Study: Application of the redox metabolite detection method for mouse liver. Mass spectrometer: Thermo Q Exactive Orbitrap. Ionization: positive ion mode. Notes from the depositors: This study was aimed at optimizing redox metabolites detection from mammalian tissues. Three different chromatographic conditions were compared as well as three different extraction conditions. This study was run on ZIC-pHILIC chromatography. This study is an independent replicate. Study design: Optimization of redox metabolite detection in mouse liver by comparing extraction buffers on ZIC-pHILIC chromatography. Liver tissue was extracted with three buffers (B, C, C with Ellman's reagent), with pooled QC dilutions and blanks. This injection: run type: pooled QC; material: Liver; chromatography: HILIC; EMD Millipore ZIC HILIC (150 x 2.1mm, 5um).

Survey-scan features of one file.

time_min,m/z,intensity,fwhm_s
10.74,170.129,1.6e4,13
10.77,369.428,2.3e4,42
10.77,142.086,2.3e4,22
10.77,340.393,2.0e4,18
10.77,588.447,1.6e4,24
10.81,243.026,6.0e4,22
10.81,261.037,3.5e4,18
10.81,206.067,2.7e4,28
10.81,464.144,2.2e4,9
10.81,116.107,2.0e4,9
10.81,520.436,1.9e4,18
10.81,239.128,1.9e4,15
10.84,273.037,5.9e4,15
10.84,335.011,5.6e4,13
10.84,309.984,4.4e4,18
10.84,125.096,3.1e4,125
10.84,179.064,3.0e4,85
10.84,180.159,3.0e4,33
10.84,361.365,3.0e4,22
10.84,167.154,2.4e4,11
10.84,570.456,2.1e4,9
10.84,457.158,1.8e4,11
10.84,330.932,1.8e4,11
10.84,123.080,1.5e4,11
10.88,447.067,6.0e4,13
10.88,203.053,3.5e4,18
10.88,308.950,3.3e4,15
10.88,132.102,2.9e4,33
10.88,250.051,2.8e4,22
10.88,417.040,2.4e4,48
10.88,522.203,2.3e4,13
10.88,143.082,2.3e4,18
10.88,122.096,2.0e4,13
10.88,191.128,2.0e4,13
10.88,126.091,1.7e4,18
10.92,527.158,4.0e4,22
10.92,346.041,3.5e4,9
10.92,590.047,2.0e4,11
10.92,169.086,2.0e4,13
10.92,372.065,2.0e4,18
10.92,217.107,2.0e4,18
10.92,332.999,1.9e4,11
10.92,157.086,1.7e4,18
10.95,217.950,4.6e4,61
10.95,220.925,3.5e4,64
10.95,468.389,3.1e4,31
10.95,408.272,3.1e4,59
10.95,488.300,3.1e4,22
10.95,109.101,2.7e4,9
10.95,394.352,2.5e4,53
10.95,252.159,2.5e4,15
10.95,336.310,2.4e4,33
10.95,226.097,2.2e4,20
10.95,115.075,2.2e4,35
10.95,127.112,2.0e4,18
10.95,278.269,1.9e4,33
10.95,164.136,1.9e4,33
10.95,74.060,1.9e4,22
10.95,158.118,1.7e4,9
10.99,98.984,5.2e4,24
10.99,426.991,4.5e4,13
10.99,633.007,3.3e4,13
10.99,422.337,2.8e4,15
10.99,101.060,2.6e4,88
10.99,188.129,2.2e4,31
10.99,573.491,2.1e4,18
10.99,172.141,1.8e4,20
11.06,186.912,4.4e4,72
11.06,374.063,2.8e4,15
11.06,100.024,2.7e4,26
11.06,240.142,2.6e4,70
11.06,251.046,2.5e4,53
11.06,448.349,2.4e4,11
11.06,226.904,2.2e4,26
11.06,166.098,2.2e4,24
11.06,172.097,2.1e4,15
11.06,238.180,1.8e4,11
11.10,560.078,4.8e4,33
11.10,508.003,3.7e4,18
11.10,177.055,3.7e4,94
11.10,374.903,3.4e4,15
11.10,224.084,3.3e4,173
11.10,238.898,3.2e4,61
11.10,139.075,2.9e4,15
11.10,758.219,2.7e4,24
11.10,241.154,2.7e4,22
11.10,260.912,2.6e4,9
11.10,127.075,2.5e4,53
11.10,117.102,2.3e4,24
11.10,74.060,2.2e4,9
11.10,223.954,2.0e4,9
11.10,159.138,1.9e4,15
11.10,189.148,1.8e4,15
11.14,430.011,2.8e4,11
11.14,225.196,2.8e4,44
11.14,296.926,2.7e4,22
11.14,443.038,2.7e4,15
11.14,183.102,2.5e4,57
11.17,152.057,6.4e4,15
11.17,557.246,3.0e4,53
